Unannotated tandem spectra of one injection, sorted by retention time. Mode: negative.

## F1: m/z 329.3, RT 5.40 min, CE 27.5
* 285.2 100.0
* 231.2 7.1
* 311.2 5.8
* 286.2 3.8
* 251.3 2.9

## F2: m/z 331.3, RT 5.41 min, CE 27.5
* 286.3 100.0
* 313.2 89.2
* 314.3 21.3
* 287.3 10.0
* 312.5 9.0
* 285.4 8.6
* 232.2 6.2
* 331.2 4.2
* 231.3 2.4
* 252.2 2.2

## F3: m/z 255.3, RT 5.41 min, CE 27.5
* 255.2 100.0
* 237.3 13.9
* 238.2 2.9

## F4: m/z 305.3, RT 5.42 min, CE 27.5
* 261.3 100.0
* 287.1 32.3
* 262.4 15.0
* 303.2 5.3
* 285.2 5.1
* 191.1 4.7
* 288.2 3.9
* 207.2 3.6

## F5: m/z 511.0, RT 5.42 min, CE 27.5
* 255.3 100.0
* 227.1 90.6
* 281.0 40.0
* 425.5 37.5
* 283.0 37.4
* 256.4 36.7
* 453.4 32.1
* 479.3 25.1
* 477.1 24.7
* 496.3 22.4
* 447.8 21.3
* 484.8 21.3
* 282.2 19.1
* 424.4 19.0
* 480.2 18.8
* 493.5 17.5
* 478.2 15.5
* 509.2 15.1

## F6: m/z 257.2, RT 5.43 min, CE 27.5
* 257.3 100.0
* 238.2 54.4

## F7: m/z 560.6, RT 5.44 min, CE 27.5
* 427.4 100.0
* 279.2 51.0
* 428.4 32.6
* 297.3 21.2
* 429.4 13.5
* 280.2 9.8
* 281.3 7.6
* 255.2 5.2
* 256.4 2.9
* 298.3 2.9
* 277.3 2.1

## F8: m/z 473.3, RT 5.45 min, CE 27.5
* 473.3 100.0
* 457.3 85.6
* 205.1 76.4
* 458.3 71.5
* 267.1 19.0
* 443.3 13.8
* 459.3 11.5
* 206.2 11.3
* 444.4 4.7
* 268.2 3.2
* 416.2 3.1
* 401.3 2.8

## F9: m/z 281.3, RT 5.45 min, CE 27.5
* 263.3 100.0
* 281.3 79.6
* 264.3 14.8
* 95.1 2.1

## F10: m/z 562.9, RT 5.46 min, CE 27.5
* 532.8 100.0
* 325.4 92.6
* 429.0 85.6
* 297.4 75.1
* 430.5 27.6
* 533.7 27.1
* 545.2 21.6
* 429.9 19.8
* 336.6 18.8
* 544.3 18.2
* 527.6 17.8
* 311.1 17.0
* 507.6 14.0
* 490.2 12.6
* 444.6 12.0
* 282.0 11.7
* 431.4 11.4
* 547.1 11.2

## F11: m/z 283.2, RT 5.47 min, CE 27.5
* 264.3 100.0
* 263.6 29.9
* 283.4 14.6
* 265.3 4.8
* 163.8 3.5
* 169.2 3.0
* 262.1 2.9
* 113.2 2.5
* 266.4 2.3

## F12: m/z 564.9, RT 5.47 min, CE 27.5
* 281.3 100.0
* 282.3 4.3

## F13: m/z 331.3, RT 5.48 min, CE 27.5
* 313.2 100.0
* 287.2 24.3
* 314.3 22.2
* 331.2 5.0
* 233.3 4.4

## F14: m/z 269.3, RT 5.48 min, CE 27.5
* 269.3 100.0
* 251.3 33.2
* 252.2 9.5

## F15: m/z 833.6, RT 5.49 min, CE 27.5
* 553.3 100.0
* 391.2 66.6
* 255.2 46.0
* 577.3 29.2
* 554.4 24.3
* 571.3 22.0
* 279.3 20.3
* 699.6 19.9
* 297.1 19.4
* 240.9 18.6
* 741.5 15.2
* 415.3 12.5
* 392.3 10.4
* 551.3 9.1
* 700.6 8.5
* 578.3 5.9
* 552.2 5.6
* 572.4 5.2

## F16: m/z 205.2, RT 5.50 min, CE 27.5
* 205.2 100.0
* 189.1 2.5

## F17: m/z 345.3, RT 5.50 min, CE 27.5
* 313.3 100.0
* 314.2 13.0
* 331.2 2.9
* 327.2 2.5

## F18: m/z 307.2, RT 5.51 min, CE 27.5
* 289.1 100.0
* 290.2 19.1
* 287.3 5.6
* 261.1 2.6
* 263.2 2.5

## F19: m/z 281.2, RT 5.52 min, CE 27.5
* 263.2 100.0
* 281.2 37.5
* 264.3 17.7
* 262.1 9.1
* 237.0 6.7
* 218.8 4.6
* 224.1 4.2
* 248.3 3.0
* 253.8 2.8
* 277.5 2.6
* 261.5 2.6

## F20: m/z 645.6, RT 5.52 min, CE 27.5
* 627.6 100.0
* 361.1 58.0
* 628.7 46.0
* 283.3 36.0
* 583.7 10.4
* 362.3 9.7
* 284.3 6.1
* 584.7 3.9
* 391.3 2.1

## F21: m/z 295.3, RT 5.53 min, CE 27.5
* 277.3 100.0
* 295.4 29.7
* 251.4 23.2
* 197.2 18.1
* 278.3 17.1
* 279.2 16.7
* 237.2 15.5
* 292.9 11.9
* 291.4 11.7
* 211.2 10.7
* 236.2 10.3
* 239.0 9.9
* 141.1 9.8
* 188.9 9.8
* 183.2 9.7
* 267.2 8.7
* 262.2 7.9
* 282.1 7.6

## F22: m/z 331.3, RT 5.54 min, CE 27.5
* 313.4 100.0
* 314.3 13.4
* 331.4 3.2

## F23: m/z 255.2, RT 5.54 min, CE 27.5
* 255.3 100.0
* 237.3 17.4
* 236.3 5.6
* 211.1 3.4
* 238.2 3.3
* 223.0 2.9
* 239.1 2.3
* 121.1 2.3
* 193.1 1.8
* 208.9 1.2
* 227.3 1.1
* 228.1 1.0
* 134.1 1.0
* 195.0 0.8
* 165.1 0.7
* 192.0 0.7
* 101.9 0.7
* 235.0 0.6

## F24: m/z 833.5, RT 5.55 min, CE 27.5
* 553.3 100.0
* 391.2 61.2
* 255.3 43.2
* 699.7 30.8
* 577.3 26.1
* 741.6 22.9
* 279.2 22.1
* 571.4 19.0
* 742.7 17.9
* 554.3 16.9
* 241.1 16.0
* 700.7 12.1
* 551.3 12.1
* 297.1 12.0
* 777.0 10.6
* 415.3 10.5
* 701.6 7.7
* 743.7 7.1

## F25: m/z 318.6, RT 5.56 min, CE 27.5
* 298.5 100.0
* 273.2 35.1
* 297.4 25.3
* 299.7 21.1
* 285.3 20.3
* 274.3 13.6
* 272.2 8.3
* 304.3 8.0
* 303.2 7.0
* 289.2 6.5
* 290.3 6.2
* 262.3 5.6
* 109.3 4.1
* 257.4 4.0
* 263.4 3.4
* 231.2 3.0
* 318.7 2.8
* 167.0 2.8

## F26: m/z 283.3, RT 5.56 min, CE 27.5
* 283.2 100.0
* 265.3 65.1
* 264.3 14.0
* 266.4 12.5
* 239.3 4.8
* 198.7 4.6
* 226.1 4.0
* 281.2 2.7
* 174.2 2.6
* 211.1 2.6
* 173.3 2.3
* 256.3 2.1
* 137.0 2.0
* 238.3 2.0
* 223.1 1.8
* 187.2 1.8
* 82.9 1.6
* 237.2 1.6

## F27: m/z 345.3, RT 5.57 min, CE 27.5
* 313.3 100.0
* 314.3 10.5
* 331.3 5.0

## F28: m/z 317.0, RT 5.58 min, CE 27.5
* 297.5 100.0
* 298.6 9.6
* 315.5 5.5
* 285.2 4.4

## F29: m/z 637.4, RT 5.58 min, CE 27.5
* 318.5 100.0
* 317.4 99.1
* 505.4 30.7
* 418.4 8.0
* 506.4 6.9
* 580.4 4.3
* 417.4 3.9
* 375.2 2.6
* 588.7 2.5
* 319.5 2.4

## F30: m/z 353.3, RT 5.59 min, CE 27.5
* 336.4 100.0
* 335.3 94.3
* 337.2 20.3
* 347.2 17.8
* 325.4 16.4
* 353.4 12.4
* 326.3 9.6
* 320.4 6.7
* 278.6 6.5
* 296.3 6.3
* 334.4 6.2
* 338.2 5.6
* 295.2 5.3
* 284.4 5.0
* 309.3 4.7
* 190.8 4.6
* 324.4 4.6
* 321.3 4.4

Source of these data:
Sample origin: Rattus norvegicus
MS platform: Thermo Q Exactive Orbitrap
Preparation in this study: Brain hemisphere flash frozen in liquid nitrogen; reversed phase ACE Excel 2 C18-PFP column (100 x 2.1 mm, 2 um); Thermo Q Exactive Orbitrap, positive and negative modes.
Sample: material: brain tissue; method: negative mode, reversed phase C18-PFP; chromatography: Reversed phase; ACE Excel 2 C18-PFP (100 x 2.1mm, 2um)
Title: Cocaine administration and withdrawal
Accession: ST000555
